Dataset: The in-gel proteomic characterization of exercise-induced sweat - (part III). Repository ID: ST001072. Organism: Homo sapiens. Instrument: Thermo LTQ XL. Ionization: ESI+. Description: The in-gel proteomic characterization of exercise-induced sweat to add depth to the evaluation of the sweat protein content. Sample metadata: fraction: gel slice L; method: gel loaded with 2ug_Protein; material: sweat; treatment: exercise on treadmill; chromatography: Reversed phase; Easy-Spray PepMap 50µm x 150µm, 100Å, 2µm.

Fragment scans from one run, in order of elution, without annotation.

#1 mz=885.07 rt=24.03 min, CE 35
875.64|6
869.72|4
868.44|6
867.68|21
866.75|19
865.91|4
865.00|4
861.71|3
855.54|11
854.84|57
849.44|3
848.15|3
844.64|35
844.01|45
805.75|12
796.82|6
771.12|7
770.20|100
765.57|4
761.65|15
760.93|5
732.49|4
708.15|3
697.24|5
692.87|4
674.47|4
624.37|3
604.14|3
575.45|4
514.40|5
513.38|84
465.19|8
464.08|11
462.13|7
446.03|3
444.94|3

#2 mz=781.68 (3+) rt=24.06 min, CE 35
1033.38|10
984.76|2
920.29|3
906.29|6
884.78|5
870.76|10
849.22|7
835.63|4
834.95|7
833.40|3
806.29|1
805.48|4
770.15|13
762.54|1
756.14|15
734.46|1
690.12|4
689.27|100
683.30|5
675.47|2
647.47|2
604.42|2

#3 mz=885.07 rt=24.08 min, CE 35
875.77|7
869.44|5
868.37|9
867.52|11
866.71|16
864.88|7
863.96|3
861.31|4
860.42|5
855.77|4
855.01|39
854.40|13
849.55|6
848.84|6
845.24|6
844.22|80
840.07|3
805.73|16
797.69|3
796.99|3
771.21|11
770.21|67
769.58|5
761.33|9
752.33|4
732.63|4
708.16|4
674.27|3
624.51|5
513.44|100
465.07|9
464.17|14
463.26|5
462.19|10
460.26|5
445.07|3

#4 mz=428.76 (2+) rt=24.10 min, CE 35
743.64|21
725.60|5
686.54|3
672.53|49
571.53|13
472.46|22
471.71|2
456.42|2
419.74|100
418.85|4
411.97|2
411.05|12
409.93|36
398.24|2
392.99|4
392.01|22
385.35|9
367.23|5
358.02|4
357.02|4
346.22|2
343.96|4
341.14|5
339.94|2
339.08|4
337.04|4
336.00|21
328.01|3
327.19|2
286.30|4
276.22|5
272.18|3
268.23|2
267.18|2
252.20|2
185.05|5

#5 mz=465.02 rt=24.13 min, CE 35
448.05|4
446.98|18
445.09|100
428.07|1

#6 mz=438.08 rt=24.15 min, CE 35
428.80|7
421.03|8
420.00|100
419.07|41
410.23|4
409.56|9
408.79|23
394.14|6
393.35|8
392.39|8
389.28|3
380.18|4
373.27|4
366.11|9
346.90|7
345.92|21
344.43|3
338.15|3
323.32|3
322.31|12
304.50|5
298.29|3
297.13|3
293.14|3
283.18|5
278.28|7
275.58|6
263.25|5
255.34|10
254.43|3
242.15|6
235.20|5
214.28|5
210.04|25
168.31|4
129.14|4

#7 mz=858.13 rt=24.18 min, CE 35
840.79|3
839.98|4
839.36|4
835.34|1
825.57|2
822.39|1
815.97|1
813.45|3
807.58|1
806.49|3
805.42|4
791.67|1
789.73|2
788.06|100
787.23|2
784.38|2
783.47|5
779.19|2
778.39|2
777.58|1
764.69|2
737.31|1
734.47|1
729.66|1
648.52|2
647.32|4
576.31|2
514.51|4
513.41|9
455.35|2
454.15|2
367.25|1

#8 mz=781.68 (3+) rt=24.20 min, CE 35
1033.34|12
920.29|5
906.37|6
885.16|4
884.51|3
870.76|9
849.29|8
835.64|4
834.95|8
833.38|2
806.34|1
805.55|5
770.14|15
764.37|3
763.33|1
756.62|6
755.98|10
727.67|1
691.04|1
690.11|4
689.25|100
683.33|6
675.52|2
654.39|2
648.46|1
647.58|1
636.40|2
604.40|2
576.38|1
565.48|1
537.38|1
494.32|2
466.40|1

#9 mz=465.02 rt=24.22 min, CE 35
448.14|4
447.00|18
445.06|100
428.14|1

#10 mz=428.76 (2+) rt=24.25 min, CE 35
743.56|21
725.65|4
672.52|51
571.41|10
472.42|19
419.82|98
411.25|29
409.99|100
406.85|4
398.45|5
397.55|4
393.10|8
392.05|46
385.29|10
367.23|4
358.13|16
357.51|10
350.36|4
346.18|5
344.04|9
341.19|11
339.06|7
337.75|6
336.84|8
336.01|58
328.11|5
319.14|7
310.01|5
286.20|5
283.05|4
276.08|11
268.16|6
267.29|5
265.99|6
234.99|5
211.18|4

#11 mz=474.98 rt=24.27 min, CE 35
466.07|2
464.97|2
458.09|100
457.36|31
456.43|4
440.04|3
439.04|5
431.02|5
429.94|5
398.94|2
368.09|2
365.90|3
355.96|2
355.00|1
339.99|2
338.88|2
297.97|14
296.99|4
295.93|22
265.94|31
263.90|5
257.33|2
256.20|3
255.14|2
231.97|2
221.84|1
188.02|2

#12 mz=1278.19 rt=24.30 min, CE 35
1261.52|34
1260.85|20
1259.91|100
1257.49|83
1241.55|7
1234.66|12
1232.41|29
1211.77|9
1209.64|11
1202.65|21
1191.96|7
1178.80|53
1175.83|24
1172.74|15
1159.71|7
1151.99|31
1138.85|14
1119.77|23
1107.79|19
1077.41|12
1050.29|40
1044.33|42
1041.88|7
990.11|20
974.49|10
936.66|38
866.34|14
860.44|10
856.54|10
817.09|31
814.33|12
722.52|11
534.59|12
530.57|13
509.18|16
363.87|11

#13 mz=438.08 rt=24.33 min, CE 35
428.41|31
421.32|10
420.14|100
419.13|47
417.82|4
409.91|6
409.23|15
408.26|10
402.32|5
401.14|7
393.48|5
391.06|5
381.14|6
379.17|16
374.23|6
365.22|6
348.22|6
346.22|26
343.69|5
340.22|4
338.23|5
328.91|4
324.27|7
322.37|6
321.57|5
302.07|6
265.09|6
263.10|6
236.53|6
234.19|5
227.13|6
226.11|7
210.07|32
209.45|8
158.15|8
146.88|7

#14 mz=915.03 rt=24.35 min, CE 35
897.97|26
897.06|100
896.22|25
895.39|10
894.05|30
885.97|3
884.71|7
881.07|4
880.12|12
879.08|16
878.05|5
877.16|6
875.76|4
865.35|3
863.61|4
861.32|4
850.50|4
845.40|10
844.60|15
842.77|6
840.08|4
824.17|4
787.41|4
764.00|7
737.12|5
720.07|4
706.15|3
705.11|7
704.13|10
702.94|6
514.37|12
513.47|16
495.23|20
494.55|6
459.08|20
382.94|6

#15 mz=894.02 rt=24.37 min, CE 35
878.62|3
877.17|31
876.17|100
875.32|44
873.97|7
872.78|5
862.34|4
861.29|16
860.14|16
859.13|50
857.89|6
856.21|3
841.90|5
834.63|4
832.26|5
828.56|3
824.43|22
805.61|3
796.61|3
795.45|7
791.43|10
788.69|3
778.66|4
683.11|6
682.12|4
665.25|3
606.66|3
513.17|4
506.35|11
474.06|9
473.10|24
472.09|6
471.25|10
469.63|5
445.14|15
428.11|5

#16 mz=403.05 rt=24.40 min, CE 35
394.26|1
388.05|1
387.09|6
386.09|6
385.15|8
384.19|5
374.05|3
366.81|1
210.02|100
178.12|5
133.04|1
124.05|2

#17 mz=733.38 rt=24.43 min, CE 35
716.47|63
715.63|18
698.40|8
681.49|2
619.51|3
587.48|4
570.30|1
559.47|1
490.18|28
474.31|2
473.26|5
472.32|13
462.17|17
455.26|2
445.30|2
444.41|1
427.32|1
377.17|100
360.16|8
359.22|21
358.57|4
357.28|17
343.18|2
342.18|10
339.35|2
318.20|4
296.10|1
263.09|1
262.11|52
245.19|25
244.16|49
234.13|4
227.17|1
226.16|12

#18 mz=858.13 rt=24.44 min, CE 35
842.11|1
840.35|3
839.43|3
816.73|1
814.52|2
807.64|1
806.42|3
805.47|4
788.11|100
787.43|15
783.48|7
759.49|1
757.04|1
736.92|2
734.37|2
647.41|3
576.26|2
527.40|1
514.39|3
513.35|12

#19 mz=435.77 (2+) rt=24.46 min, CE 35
771.64|2
744.65|6
743.60|100
725.58|3
672.59|18
571.52|3
472.49|4
426.87|17
418.12|2
399.39|2
300.33|1
224.01|1
199.08|2

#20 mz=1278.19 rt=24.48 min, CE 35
1261.63|63
1260.83|57
1259.61|100
1258.56|11
1257.18|12
1253.11|43
1250.93|21
1247.73|16
1241.59|12
1239.61|15
1238.12|16
1234.23|30
1215.17|13
1168.27|28
1143.46|24
1106.52|19
1083.61|27
1074.24|13
1066.51|17
1048.69|20
1029.53|12
1018.61|21
998.33|23
989.68|27
956.39|32
906.67|24
891.16|16
857.52|18
856.46|37
848.50|11
805.53|24
793.27|27
731.35|27
724.15|20
616.83|13
513.59|15

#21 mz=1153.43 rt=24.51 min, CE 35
1135.80|12
1134.95|45
1133.09|5
1129.46|26
1126.36|5
1122.98|36
1121.67|4
1117.05|22
1113.14|31
1112.49|100
1104.79|4
1096.24|4
1092.40|5
1088.97|4
1082.83|5
1077.50|5
1061.07|8
1060.11|15
1055.39|5
1054.50|19
1052.55|4
1048.31|7
1030.33|4
1021.31|6
1019.34|5
1013.60|5
1007.74|8
982.46|7
910.89|8
885.01|4
832.13|7
805.18|7
733.04|5
576.22|6
513.60|12
505.67|5

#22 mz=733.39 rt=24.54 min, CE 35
716.51|62
715.71|15
714.95|2
698.46|8
681.49|1
619.58|4
587.37|4
559.35|2
490.21|29
474.38|2
473.30|4
472.28|15
462.14|16
455.43|1
454.50|1
445.24|3
444.25|2
377.13|100
360.20|8
359.17|23
357.31|18
343.12|2
342.14|12
339.40|2
330.14|1
318.11|4
263.12|1
262.06|51
245.19|27
244.19|50
234.19|5
226.15|12

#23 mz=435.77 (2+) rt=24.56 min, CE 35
771.44|2
744.52|10
743.54|100
725.54|3
673.51|2
672.52|18
571.51|2
472.35|5
426.94|17
399.31|2
300.18|1
199.12|1

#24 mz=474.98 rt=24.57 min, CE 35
466.42|1
465.33|3
458.11|100
457.33|27
456.53|6
444.20|1
440.12|3
439.04|5
430.98|4
429.99|6
429.34|2
398.97|2
368.08|1
365.95|3
357.04|2
355.99|2
354.96|2
339.99|2
338.89|3
325.03|1
298.00|14
297.02|4
295.92|21
265.95|44
263.94|5
257.21|1
256.21|2
255.15|2
247.86|1
232.12|5
222.00|1
188.04|2

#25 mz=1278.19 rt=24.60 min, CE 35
1260.63|100
1259.21|66
1257.62|25
1247.72|11
1241.74|17
1241.02|24
1234.67|39
1225.52|15
1215.49|35
1212.17|15
1201.43|17
1194.80|9
1181.80|17
1177.35|13
1173.73|10
1156.28|11
1148.37|10
1143.41|14
1131.45|17
1130.60|15
1119.82|36
1071.91|12
1066.49|12
1014.45|12
991.40|13
896.82|9
857.27|12
842.24|14
821.25|11
797.07|12
794.39|18
779.31|9
771.69|9
710.44|20
680.63|11
647.71|13

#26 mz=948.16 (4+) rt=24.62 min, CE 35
1671.84|18
1394.92|10
1364.81|16
1325.03|12
1306.75|9
1252.68|10
1142.35|21
1018.61|13
931.30|29
930.34|52
929.60|100
881.66|16
876.69|12
874.88|18
871.69|26
868.28|20
859.10|18
851.21|10
850.12|12
833.39|9
806.59|10
803.17|13
773.35|10
771.21|10
761.77|10
738.91|14
735.22|11
733.39|28
731.83|9
725.38|12
590.74|12
527.45|13
511.83|14
510.00|13
500.40|9
264.95|10

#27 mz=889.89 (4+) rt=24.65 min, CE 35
1120.87|3
1094.14|8
1054.87|4
1049.91|11
1018.73|3
1017.95|2
1015.91|3
994.87|11
974.64|5
972.13|3
971.26|17
951.34|2
950.73|12
942.24|9
927.18|17
923.11|3
918.44|27
898.26|4
879.01|2
874.68|24
874.06|16
872.64|5
857.37|100
856.70|10
852.77|5
820.76|59
816.28|4
805.41|10
788.61|3
787.72|82
783.28|4
737.07|2
734.37|2
647.36|5
576.35|3
513.46|9

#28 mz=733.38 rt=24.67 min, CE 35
716.57|62
715.81|14
715.04|3
698.51|8
697.88|1
688.70|1
681.57|1
619.46|3
587.42|3
559.38|1
490.38|24
489.74|3
474.23|2
473.23|4
472.34|11
462.24|17
455.38|1
445.38|2
444.44|2
377.10|100
375.57|1
360.17|8
359.11|22
357.26|20
343.20|2
342.14|10
339.26|2
330.23|2
318.27|4
262.09|54
245.13|25
244.21|46
234.22|4
226.20|10
217.03|1
209.19|1

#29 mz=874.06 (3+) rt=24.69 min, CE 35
1695.86|5
1364.71|6
1236.64|7
1223.99|4
1165.60|5
1129.65|3
1128.66|7
1105.03|17
1055.25|96
1054.51|98
1046.38|29
1045.62|12
1037.42|6
1007.57|5
999.66|8
997.71|6
997.07|6
976.44|3
936.45|4
904.76|3
904.11|7
862.71|4
843.00|3
823.14|4
814.59|9
812.17|4
811.46|5
807.59|6
803.18|6
802.49|7
747.18|6
682.86|5
628.74|4
514.41|17
513.38|100
413.17|4

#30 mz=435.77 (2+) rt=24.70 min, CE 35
771.68|1
744.55|38
743.58|100
726.55|2
725.54|3
673.67|5
672.63|15
572.55|2
571.59|5
473.50|1
472.34|4
426.95|21
418.26|2
399.27|1
300.36|2
272.12|1
199.06|1

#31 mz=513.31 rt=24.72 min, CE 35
496.40|100
495.42|51
494.82|4
479.39|24
478.42|6
467.42|2
461.38|4
453.35|35
451.38|7
435.47|3
434.59|2
416.28|7
399.32|3
381.40|7
366.27|4
359.31|4
357.32|4
356.24|15
342.32|3
339.24|42
338.46|9
326.32|6
321.30|3
311.18|37
268.15|36
255.15|9
246.24|4
240.17|3
229.13|2
226.22|2
186.19|5
175.05|32
172.17|2
158.13|3
157.05|4
154.99|10

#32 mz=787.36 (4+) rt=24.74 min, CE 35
1311.02|5
1204.90|11
1133.83|9
1128.66|3
1104.96|6
1090.34|6
1055.30|23
1054.62|24
1046.32|3
1017.34|3
999.59|3
976.42|3
974.58|32
968.63|5
950.90|9
927.21|22
921.51|4
904.00|2
898.19|19
879.15|42
874.56|100
873.13|8
868.69|11
843.24|3
842.13|3
814.49|5
737.15|6
731.82|2
628.66|3
527.27|4
514.43|10
513.39|52
509.31|6
438.12|6
369.33|3
298.07|5

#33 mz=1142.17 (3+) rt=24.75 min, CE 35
1461.17|4
1457.44|59
1456.66|27
1448.57|5
1447.80|4
1426.15|6
1425.31|4
1399.55|2
1390.90|4
1390.10|19
1347.35|3
1346.52|12
1318.40|27
1317.76|21
1311.17|100
1310.07|3
1309.09|5
1302.97|2
1302.12|6
1263.03|2
1262.27|2
1204.87|2
1190.44|4
1105.34|4
1104.64|6
1050.04|94
1049.42|10
1044.05|11
1037.92|2
974.80|3
806.46|2
805.41|8
787.37|3
647.48|2
514.37|7
513.33|42

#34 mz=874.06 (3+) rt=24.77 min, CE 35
1696.91|3
1695.83|5
1364.67|6
1237.68|3
1236.65|6
1223.93|3
1165.58|5
1128.67|8
1105.35|10
1104.65|8
1055.29|96
1054.60|98
1046.19|36
1037.44|6
1007.57|3
1000.72|3
999.67|9
997.75|5
997.00|5
936.65|4
904.23|10
863.00|3
860.25|4
855.64|3
843.29|3
823.19|3
814.50|9
811.68|10
807.42|5
802.84|12
747.02|3
683.18|6
628.66|5
514.46|18
513.45|100
396.41|3

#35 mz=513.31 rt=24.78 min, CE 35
496.34|100
495.37|54
479.37|21
478.51|8
468.40|2
467.41|2
461.34|3
453.32|30
451.39|6
450.77|2
435.39|3
416.30|7
408.25|2
399.30|3
381.28|5
366.34|3
359.29|4
357.32|4
356.29|14
342.15|2
339.31|35
338.64|15
326.25|8
321.21|2
311.24|37
268.14|37
255.15|9
246.28|3
240.21|3
226.16|3
186.09|5
175.11|32
172.20|2
158.11|2
157.00|3
155.05|9

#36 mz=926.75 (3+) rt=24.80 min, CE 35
1695.83|2
1311.08|4
1302.97|2
1262.68|3
1234.01|2
1190.58|3
1134.27|33
1133.66|35
1129.78|1
1128.76|3
1125.84|3
1125.15|5
1124.55|3
1116.41|2
1105.27|8
1104.65|4
1055.22|22
1054.58|19
1046.14|5
999.65|2
997.26|2
983.45|3
908.79|2
904.58|2
903.94|1
890.50|3
885.57|2
874.51|100
868.70|12
814.50|3
811.75|2
747.16|2
682.95|2
628.76|2
514.42|8
513.43|41

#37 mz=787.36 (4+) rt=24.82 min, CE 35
1311.02|7
1205.39|8
1204.65|5
1169.43|4
1134.44|6
1133.62|5
1128.58|3
1105.36|4
1104.70|4
1090.39|7
1055.35|24
1054.53|22
1046.13|4
999.58|4
997.24|3
974.61|33
968.75|3
950.89|15
927.19|27
921.34|4
898.18|18
879.14|48
875.03|23
874.41|100
873.34|7
868.86|10
868.14|3
814.60|5
737.08|7
527.34|4
514.47|10
513.42|53
509.33|6
438.16|7
369.15|3
298.16|7

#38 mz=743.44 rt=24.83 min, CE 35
726.48|15
725.55|100
713.52|8
708.58|4
707.59|6
701.58|2
699.55|51
681.57|5
672.53|2
664.56|6
654.51|4
571.55|5
472.41|9
454.32|12
444.38|2
436.19|16
434.19|2
427.31|2
426.28|3
409.24|3
408.23|4
391.33|2
385.33|6
383.24|2
368.27|5
359.16|3
355.13|5
341.35|4
337.12|13
326.31|2
323.21|2
320.21|18
274.26|2
272.17|13
255.21|23
254.15|4

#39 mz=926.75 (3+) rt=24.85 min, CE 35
1695.86|2
1310.95|3
1262.62|3
1190.48|3
1165.53|2
1161.92|2
1134.29|32
1133.64|32
1128.63|3
1125.63|3
1124.94|6
1116.04|2
1105.33|6
1104.66|5
1055.38|19
1054.64|20
1046.25|3
1045.64|2
999.62|3
997.42|2
983.00|2
909.34|2
908.40|2
904.26|3
890.77|3
874.48|100
869.05|5
868.44|8
862.47|2
843.32|2
814.50|3
802.87|2
747.09|2
628.69|2
514.40|7
513.42|38

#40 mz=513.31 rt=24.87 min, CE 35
496.49|100
495.62|65
494.91|9
479.39|23
478.51|9
477.21|2
468.46|2
467.39|3
461.36|4
453.36|37
451.41|8
435.34|4
416.30|7
399.29|4
381.33|6
366.21|4
359.36|5
357.36|4
356.21|16
342.41|3
339.20|49
338.37|8
326.14|9
311.17|45
269.12|2
268.15|41
255.07|11
246.19|4
240.07|4
229.12|3
226.18|4
186.19|5
175.05|38
158.19|3
157.10|4
155.00|11
